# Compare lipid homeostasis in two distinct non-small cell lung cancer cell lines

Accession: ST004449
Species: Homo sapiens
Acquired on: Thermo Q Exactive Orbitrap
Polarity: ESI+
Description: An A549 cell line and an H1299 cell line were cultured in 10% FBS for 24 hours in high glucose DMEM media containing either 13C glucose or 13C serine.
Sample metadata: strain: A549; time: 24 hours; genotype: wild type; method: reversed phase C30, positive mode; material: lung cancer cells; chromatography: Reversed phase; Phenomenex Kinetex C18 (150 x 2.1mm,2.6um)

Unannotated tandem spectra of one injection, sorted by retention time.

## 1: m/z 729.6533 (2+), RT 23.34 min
105.0697 56
117.0701 20
131.0855 34
145.1007 16
384.3258 100
385.3301 30
386.3411 35
401.3529 41
412.3572 64
429.3841 23

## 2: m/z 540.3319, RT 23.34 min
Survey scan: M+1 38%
64.0568 70
81.0969 83
98.1358 100
191.1225 95

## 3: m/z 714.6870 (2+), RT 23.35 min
105.0698 47
106.0730 4
122.0964 6
131.0853 5
384.3243 12
385.3286 7
386.3409 100
403.3675 17
414.3725 13
415.3759 19

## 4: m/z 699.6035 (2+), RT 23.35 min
105.0697 74
117.0698 16
131.0856 21
355.2982 16
382.3082 33
384.3248 100
399.3358 24
400.3570 22
401.3534 38
417.3455 23

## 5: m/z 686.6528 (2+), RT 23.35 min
105.0697 97
106.0731 21
131.0855 19
384.3254 39
385.3287 59
386.3413 91
387.3444 100
402.3556 18
403.3677 12
404.3716 15

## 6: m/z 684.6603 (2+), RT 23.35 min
100.1121 38
105.0697 62
131.0855 31
382.3880 44
383.3895 48
384.3262 84
385.3286 100
401.3516 30
402.3533 37
648.6389 51

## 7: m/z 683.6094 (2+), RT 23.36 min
100.1120 64
101.1153 21
105.0697 34
131.0854 25
381.3831 40
382.3862 93
383.3896 60
384.3256 100
401.3521 31
647.6351 83

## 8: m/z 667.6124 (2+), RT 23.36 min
100.1119 61
105.0697 93
381.3832 19
382.3872 35
383.3923 42
384.3261 52
384.4016 38
385.4061 31
386.3411 100
649.6507 45

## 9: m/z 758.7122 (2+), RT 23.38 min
58.0653 11
74.0964 100
105.0697 30
131.0855 15
355.3001 8
384.3255 69
386.3413 16
401.3511 26
414.3727 75
431.3986 14

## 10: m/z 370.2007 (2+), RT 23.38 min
70.0651 2
84.0807 8
86.0601 3
107.0492 3
145.0648 2
198.1851 4
199.1888 5
325.3289 6
328.1543 6
370.2009 100

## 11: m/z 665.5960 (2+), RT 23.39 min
55.0544 2
83.0855 6
100.1120 96
117.1385 21
364.3571 22
366.3728 25
381.3835 94
383.3990 100
384.3229 5
647.6440 67

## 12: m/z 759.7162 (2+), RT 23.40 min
58.0653 7
59.0605 100
74.0964 67
105.0698 27
384.3252 15
385.3293 23
401.3536 10
402.3551 13
414.3719 18
415.3760 33

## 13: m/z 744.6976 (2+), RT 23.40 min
59.0606 10
60.0809 18
105.0698 45
122.0961 9
131.0854 12
355.2990 9
384.3257 67
386.3410 100
401.3529 32
403.3692 22

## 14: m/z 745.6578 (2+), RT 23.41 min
105.0697 53
131.0853 20
384.3253 100
385.3295 35
386.3410 53
387.3446 56
401.3528 70
402.3548 20
665.5931 19
668.6118 15

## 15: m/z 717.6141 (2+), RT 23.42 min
105.0697 100
131.0852 26
372.3264 24
382.3086 22
384.3252 100
385.3283 30
386.3414 29
387.3455 41
401.3522 42
417.3463 25

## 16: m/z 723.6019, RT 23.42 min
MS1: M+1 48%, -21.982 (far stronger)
59.0494 2
59.0606 4
144.1124 2
514.1444 2
525.2560 2
623.6813 2
669.5112 3
723.6003 100

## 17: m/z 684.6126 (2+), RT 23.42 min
100.1122 26
105.0697 48
117.0698 28
131.0855 31
382.3875 46
383.3887 45
384.3256 72
385.3285 100
402.3556 31
648.6405 51

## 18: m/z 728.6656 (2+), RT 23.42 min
105.0697 40
117.0698 11
122.0962 8
131.0856 20
145.1012 9
355.2991 13
384.3255 100
386.3414 31
401.3515 53
647.6287 11

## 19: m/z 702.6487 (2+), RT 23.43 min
105.0698 36
117.0697 20
131.0855 21
355.2992 14
358.3094 16
384.3257 83
385.3289 100
401.3526 39
402.3553 47
666.5998 14

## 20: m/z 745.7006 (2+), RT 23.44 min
60.0809 14
105.0698 38
131.0859 23
384.3258 100
385.3298 39
386.3413 41
387.3451 46
401.3519 68
402.3551 17
665.5927 14

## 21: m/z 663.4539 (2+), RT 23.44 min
100.1119 37
117.1380 7
364.3566 15
381.3834 71
383.1399 18
439.2027 43
495.2653 100
551.3269 41
607.3909 13
645.6284 25

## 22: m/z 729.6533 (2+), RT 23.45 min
105.0699 61
117.0697 24
131.0854 36
355.2986 13
384.3254 100
385.3293 29
386.3412 35
401.3512 45
412.3567 64
429.3838 29

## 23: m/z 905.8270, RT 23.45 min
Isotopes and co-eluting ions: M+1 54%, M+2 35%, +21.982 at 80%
82.0522 70
138.9271 89
184.0716 100
212.7912 75
255.2090 69
306.1058 90
848.4048 90

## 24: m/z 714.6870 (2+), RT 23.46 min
105.0698 58
106.0732 5
122.0963 6
131.0854 4
384.3256 10
385.3289 9
386.3415 100
403.3674 16
414.3723 14
415.3763 14

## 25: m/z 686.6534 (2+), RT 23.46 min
105.0698 88
106.0732 17
117.0697 13
131.0854 14
384.3257 40
385.3288 51
386.3412 88
387.3446 100
402.3551 17
404.3712 12

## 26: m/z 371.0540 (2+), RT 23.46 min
71.0855 4
101.0598 9
111.0439 11
116.9679 44
118.9835 5
129.0544 16
147.0648 9
195.0360 100
268.9491 7
310.9977 7

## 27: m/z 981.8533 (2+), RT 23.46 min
69.0695 42
81.0700 70
97.1009 60
105.0698 49
109.1011 61
135.1170 49
384.3245 100
401.3559 49
601.0233 53
606.5423 50

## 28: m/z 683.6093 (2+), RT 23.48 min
100.1120 63
105.0697 34
131.0853 25
365.3601 21
381.3830 40
382.3863 91
383.3896 63
384.3256 100
401.3521 29
647.6348 94

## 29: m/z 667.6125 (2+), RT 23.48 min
100.1120 47
105.0697 86
131.0854 15
382.3866 29
383.3921 25
384.3256 41
384.4015 37
385.4048 21
386.3408 100
649.6498 46

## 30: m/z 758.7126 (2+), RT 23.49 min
58.0653 11
74.0964 100
105.0700 45
117.0697 11
131.0856 11
384.3262 73
386.3403 14
401.3510 30
414.3720 65
431.3988 15

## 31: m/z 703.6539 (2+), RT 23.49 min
105.0697 39
117.0698 19
131.0853 25
359.3130 21
384.3252 47
385.3288 100
386.3318 64
401.3524 19
402.3554 49
403.3576 29

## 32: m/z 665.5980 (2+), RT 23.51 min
83.0855 5
100.1120 97
105.0696 3
117.1385 19
364.3565 23
366.3728 26
381.3834 100
383.3989 98
384.3242 4
647.6443 74

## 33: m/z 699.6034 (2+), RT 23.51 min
105.0698 72
117.0697 23
122.0963 19
131.0858 24
382.3101 37
384.3255 100
399.3370 30
400.3576 19
401.3515 34
417.3465 16

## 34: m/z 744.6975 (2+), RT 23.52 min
60.0809 16
105.0697 50
122.0963 10
131.0856 13
355.2992 10
384.3255 81
386.3409 100
399.3362 9
401.3515 33
403.3678 20

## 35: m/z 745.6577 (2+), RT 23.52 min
105.0697 47
117.0697 13
131.0854 14
384.3257 100
385.3277 38
386.3407 33
387.3433 44
401.3521 62
402.3542 14
665.5953 18

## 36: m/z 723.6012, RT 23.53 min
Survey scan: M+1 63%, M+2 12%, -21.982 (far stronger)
59.0494 3
59.0605 2
88.9681 2
127.0793 2
234.9182 2
385.9445 2
629.3437 2
723.5999 100

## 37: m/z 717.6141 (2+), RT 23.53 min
105.0698 100
131.0852 27
372.3268 30
384.3253 99
385.3285 26
386.3405 41
387.3444 44
399.3379 19
401.3522 38
417.3474 26

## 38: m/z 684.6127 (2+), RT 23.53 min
100.1121 35
105.0698 57
117.0697 31
131.0857 37
382.3857 41
383.3899 52
384.3252 90
385.3291 100
402.3552 28
648.6371 59

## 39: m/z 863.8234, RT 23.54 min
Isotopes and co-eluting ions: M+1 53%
67.0543 43
69.0699 47
81.0700 54
83.0855 80
95.0858 47
109.1013 35
121.1012 33
195.0353 44
564.5359 91
592.5669 100

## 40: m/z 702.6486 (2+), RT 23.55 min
105.0698 39
117.0697 19
131.0854 23
356.3023 16
358.3097 14
384.3255 81
385.3289 100
401.3515 32
402.3553 44
666.6015 12

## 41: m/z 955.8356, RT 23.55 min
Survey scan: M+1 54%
67.0541 75
69.0699 88
79.0541 42
83.0854 100
95.0853 55
287.3460 47
302.0406 52
356.1765 42
580.5322 52
695.7429 46

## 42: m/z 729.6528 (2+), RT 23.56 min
105.0698 48
117.0701 22
131.0854 31
355.2974 14
384.3256 100
385.3282 22
386.3417 40
401.3528 41
412.3568 67
429.3838 28

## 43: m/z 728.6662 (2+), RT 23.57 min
105.0698 28
117.0698 11
122.0964 7
355.2984 8
382.3860 6
384.3257 100
386.3400 25
401.3513 41
647.6335 7
665.5952 7

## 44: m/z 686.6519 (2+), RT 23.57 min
105.0698 84
106.0732 19
117.0698 14
131.0856 15
384.3257 36
385.3290 50
386.3412 79
387.3446 100
402.3550 16
404.3714 16

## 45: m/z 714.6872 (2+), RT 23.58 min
105.0698 51
106.0731 5
122.0963 7
131.0854 4
384.3260 13
385.3288 10
386.3411 100
403.3677 16
414.3733 16
415.3764 20

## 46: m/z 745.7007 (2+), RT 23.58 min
105.0697 39
131.0853 13
384.3255 100
385.3287 29
386.3423 40
387.3435 36
401.3526 58
402.3571 14
404.3705 13
665.5962 19

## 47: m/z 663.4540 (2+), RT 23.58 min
57.0700 7
100.1121 37
364.3573 13
381.3838 67
383.1401 18
439.2031 55
495.2660 100
551.3281 34
607.3874 8
645.6285 20

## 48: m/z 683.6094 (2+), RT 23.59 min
100.1120 62
105.0698 29
131.0855 21
365.3603 19
381.3840 33
382.3864 83
383.3899 58
384.3256 100
401.3522 25
647.6349 82

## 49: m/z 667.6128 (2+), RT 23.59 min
100.1119 54
105.0698 80
381.3820 20
382.3869 33
383.3918 32
384.3262 45
384.4008 35
385.4054 17
386.3410 100
649.6514 46

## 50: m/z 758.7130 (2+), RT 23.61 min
58.0652 10
74.0964 100
105.0699 47
131.0853 11
384.3254 63
386.3408 15
401.3531 25
412.3542 7
414.3727 77
431.3994 16

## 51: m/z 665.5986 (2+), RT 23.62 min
83.0854 5
95.0856 2
100.1119 95
117.1385 24
364.3568 22
366.3725 24
381.3832 100
383.3988 95
384.3262 4
647.6440 64

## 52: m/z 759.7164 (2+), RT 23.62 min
59.0606 100
74.0963 62
105.0698 20
131.0852 9
384.3251 21
385.3307 28
401.3483 9
402.3561 12
414.3718 24
415.3736 30

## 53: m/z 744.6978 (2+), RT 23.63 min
60.0809 12
105.0698 50
117.0695 13
131.0852 14
355.2984 10
384.3256 77
386.3410 100
401.3521 33
403.3674 23
667.6109 9

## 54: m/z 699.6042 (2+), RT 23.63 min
105.0698 84
117.0696 15
122.0959 16
131.0851 27
382.3113 31
384.3260 100
399.3361 27
400.3574 23
401.3524 46
417.3456 15

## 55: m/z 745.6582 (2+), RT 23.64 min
105.0698 46
131.0854 19
384.3254 100
385.3286 40
386.3414 49
387.3443 63
401.3520 61
402.3546 17
404.3717 15
665.5936 19

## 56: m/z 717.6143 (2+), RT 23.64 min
105.0698 100
131.0854 26
372.3261 29
382.3102 23
384.3255 96
385.3297 31
386.3411 31
387.3447 45
401.3518 37
417.3479 22

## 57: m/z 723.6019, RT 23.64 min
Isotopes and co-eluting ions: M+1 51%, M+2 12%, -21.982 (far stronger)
59.0491 2
59.0606 2
335.6556 2
391.7671 2
439.1947 2
495.2649 2
697.5933 2
723.5991 100

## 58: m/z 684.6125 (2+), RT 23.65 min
100.1120 31
105.0697 66
131.0856 30
382.3852 41
383.3898 40
384.3257 91
385.3286 100
401.3517 26
402.3548 29
648.6403 52

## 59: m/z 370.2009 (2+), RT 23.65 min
84.0806 8
86.0599 3
107.0492 3
133.0647 2
198.1860 5
199.1886 4
325.3285 10
328.1536 9
352.1916 2
370.2009 100

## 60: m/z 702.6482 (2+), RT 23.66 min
105.0697 38
117.0696 19
131.0854 28
355.2983 12
356.3022 14
358.3102 16
384.3254 80
385.3287 100
401.3521 38
402.3557 49
